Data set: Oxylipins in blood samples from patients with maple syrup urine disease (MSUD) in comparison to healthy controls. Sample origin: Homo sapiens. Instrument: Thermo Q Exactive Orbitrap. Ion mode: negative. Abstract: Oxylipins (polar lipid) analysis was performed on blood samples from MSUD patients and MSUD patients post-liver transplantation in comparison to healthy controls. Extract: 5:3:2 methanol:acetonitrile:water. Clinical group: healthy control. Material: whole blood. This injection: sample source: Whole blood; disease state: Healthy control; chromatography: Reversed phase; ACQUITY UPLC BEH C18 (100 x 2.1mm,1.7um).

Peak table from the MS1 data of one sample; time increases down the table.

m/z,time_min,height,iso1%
572.867,0.57,2.7e5,-
454.927,0.57,2.5e5,-
730.821,0.57,2.4e5,-
584.885,0.57,2.0e5,-
442.910,0.57,1.8e5,-
158.971,0.57,1.7e5,-
158.983,0.57,1.1e5,-
232.922,0.58,3.9e5,-
222.037,0.58,1.7e5,-
145.097,0.58,4.6e5,-
638.831,0.58,4.4e5,-
213.085,0.58,3.6e5,-
199.069,0.58,2.7e5,-
540.826,0.58,1.8e5,-
352.912,0.59,4.8e5,-
416.883,0.59,3.7e5,-
370.884,0.59,2.8e5,-
196.946,0.59,2.8e5,-
222.049,0.59,2.7e5,-
354.909,0.59,2.5e5,-
218.934,0.59,4.9e5,-
284.925,0.59,4.9e5,-
368.887,0.59,4.5e5,-
232.915,0.59,3.5e5,-
240.929,0.59,3.1e5,-
136.931,0.59,2.7e5,-
270.992,0.59,2.5e5,-
286.922,0.59,2.2e5,-
314.862,0.60,4.2e5,-
120.954,0.60,4.0e5,-
330.836,0.60,3.8e5,-
256.903,0.60,2.3e5,-
122.951,0.60,1.8e5,-
230.900,0.60,4.3e5,-
296.891,0.60,4.0e5,-
262.848,0.60,2.5e5,-
172.027,0.60,2.5e5,-
298.887,0.60,2.2e5,-
260.851,0.61,3.7e5,-
306.830,0.61,3.2e5,-
386.797,0.61,2.5e5,-
186.917,0.61,2.3e5,-
462.727,0.61,2.0e5,-
241.011,0.61,1.9e5,-
192.975,0.61,1.8e5,-
370.823,0.61,1.5e5,-
288.859,0.62,4.5e5,-
606.075,0.62,3.4e5,-
384.846,0.62,2.7e5,-
450.836,0.62,2.6e5,-
208.953,0.62,2.6e5,-
142.914,0.62,2.5e5,-
452.698,0.62,2.3e5,-
604.071,0.62,2.3e5,-
466.810,0.62,2.1e5,-
444.933,0.62,1.8e5,-
530.714,0.62,1.8e5,-
514.741,0.62,1.7e5,-
178.886,0.62,1.6e5,-
558.065,0.62,3.9e5,-
176.935,0.62,3.3e5,-
304.906,0.62,3.2e5,-
366.875,0.62,3.1e5,-
246.941,0.62,3.0e5,-
338.067,0.62,2.9e5,-
434.904,0.62,2.8e5,-
340.864,0.63,4.6e5,-
671.082,0.63,4.0e5,-
145.037,0.63,3.8e5,-
440.808,0.63,3.0e5,-
176.900,0.63,2.7e5,-
649.123,0.63,2.3e5,-
462.928,0.63,4.0e5,-
687.079,0.63,3.9e5,-
159.113,0.63,3.8e5,-
448.004,0.63,3.7e5,-
404.951,0.63,3.1e5,-
376.976,0.63,3.1e5,-
212.020,0.63,3.0e5,-
203.103,0.63,3.0e5,-
186.929,0.63,2.9e5,-
464.907,0.63,2.9e5,-
605.157,0.63,2.9e5,-
172.985,0.63,2.7e5,-
386.870,0.63,2.5e5,-
260.862,0.63,2.4e5,-
411.043,0.63,2.4e5,-
376.903,0.63,2.4e5,-
416.985,0.63,2.3e5,-
418.930,0.63,2.3e5,-
186.078,0.63,2.2e5,-
187.072,0.63,2.2e5,-
440.991,0.63,1.9e5,-
490.918,0.64,5.0e5,-
440.929,0.64,4.9e5,-
164.947,0.64,4.4e5,-
172.990,0.64,4.2e5,-
703.050,0.64,4.0e5,-
172.829,0.64,4.0e5,-
366.986,0.64,3.3e5,-
456.782,0.64,3.1e5,-
725.032,0.64,3.0e5,-
390.954,0.64,2.9e5,-
594.801,0.64,2.8e5,-
390.975,0.64,2.8e5,-
458.779,0.64,2.6e5,-
709.061,0.64,2.4e5,-
400.820,0.64,2.2e5,-
693.063,0.64,1.9e5,-
522.865,0.64,5.0e5,-
562.853,0.64,5.0e5,-
449.000,0.64,4.6e5,-
655.110,0.64,3.9e5,-
450.965,0.64,3.9e5,-
433.025,0.64,3.6e5,-
640.781,0.64,3.6e5,-
596.798,0.64,3.3e5,-
452.962,0.64,3.3e5,-
652.760,0.64,2.9e5,-
190.038,0.64,2.8e5,-
442.926,0.64,2.8e5,-
360.867,0.64,2.8e5,-
300.005,0.64,2.6e5,-
388.794,0.64,2.6e5,-
472.947,0.64,2.6e5,-
560.840,0.64,2.5e5,-
574.817,0.64,2.4e5,-
566.847,0.64,2.3e5,-
214.048,0.64,2.3e5,-
472.755,0.64,2.3e5,-
476.905,0.64,2.2e5,-
618.799,0.64,2.1e5,-
147.985,0.64,2.1e5,-
168.835,0.65,4.9e5,-
654.757,0.65,4.7e5,-
526.896,0.65,4.7e5,-
384.996,0.65,4.6e5,-
444.956,0.65,3.8e5,-
620.813,0.65,3.5e5,-
546.881,0.65,3.5e5,-
696.742,0.65,3.5e5,-
206.967,0.65,3.4e5,-
261.038,0.65,3.2e5,-
636.787,0.65,3.1e5,-
544.867,0.65,3.1e5,-
376.769,0.65,3.0e5,-
548.877,0.65,3.0e5,-
155.064,0.65,3.0e5,-
213.049,0.65,3.0e5,-
582.821,0.65,2.9e5,-
714.713,0.65,2.7e5,-
698.739,0.65,2.5e5,-
211.970,0.65,2.1e5,-
520.685,0.65,2.0e5,-
524.898,0.65,4.0e5,-
250.833,0.65,3.9e5,-
322.804,0.65,3.4e5,-
712.716,0.65,3.0e5,-
394.739,0.65,3.0e5,-
656.754,0.65,2.7e5,-
770.674,0.65,2.3e5,-
378.765,0.66,4.0e5,-
237.049,0.66,4.0e5,-
616.803,0.66,3.7e5,-
442.954,0.66,3.7e5,-
154.918,0.66,3.4e5,-
110.925,0.66,3.4e5,-
226.949,0.66,3.0e5,-
362.792,0.66,3.0e5,-
334.784,0.66,2.9e5,-
252.830,0.66,2.9e5,-
614.805,0.66,2.9e5,-
632.776,0.66,2.6e5,-
624.806,0.66,2.5e5,-
253.023,0.66,2.4e5,-
680.768,0.66,2.2e5,-
238.842,0.66,4.6e5,-
143.034,0.66,4.3e5,-
250.843,0.66,4.3e5,-
209.066,0.66,4.2e5,-
280.827,0.66,3.9e5,-
234.868,0.66,3.5e5,-
426.980,0.66,3.5e5,-
600.828,0.66,3.3e5,-
336.781,0.66,3.2e5,-
181.071,0.66,2.5e5,-
189.988,0.67,4.7e5,-
104.034,0.67,3.4e5,-
512.653,0.67,3.1e5,-
510.656,0.67,3.0e5,-
112.922,0.67,3.0e5,-
436.724,0.67,2.8e5,-
172.898,0.67,2.7e5,-
384.731,0.67,2.6e5,-
380.763,0.67,2.5e5,-
420.973,0.67,2.5e5,-
168.027,0.67,2.5e5,-
183.035,0.67,2.1e5,-
205.017,0.67,4.9e5,-
162.911,0.67,4.6e5,-
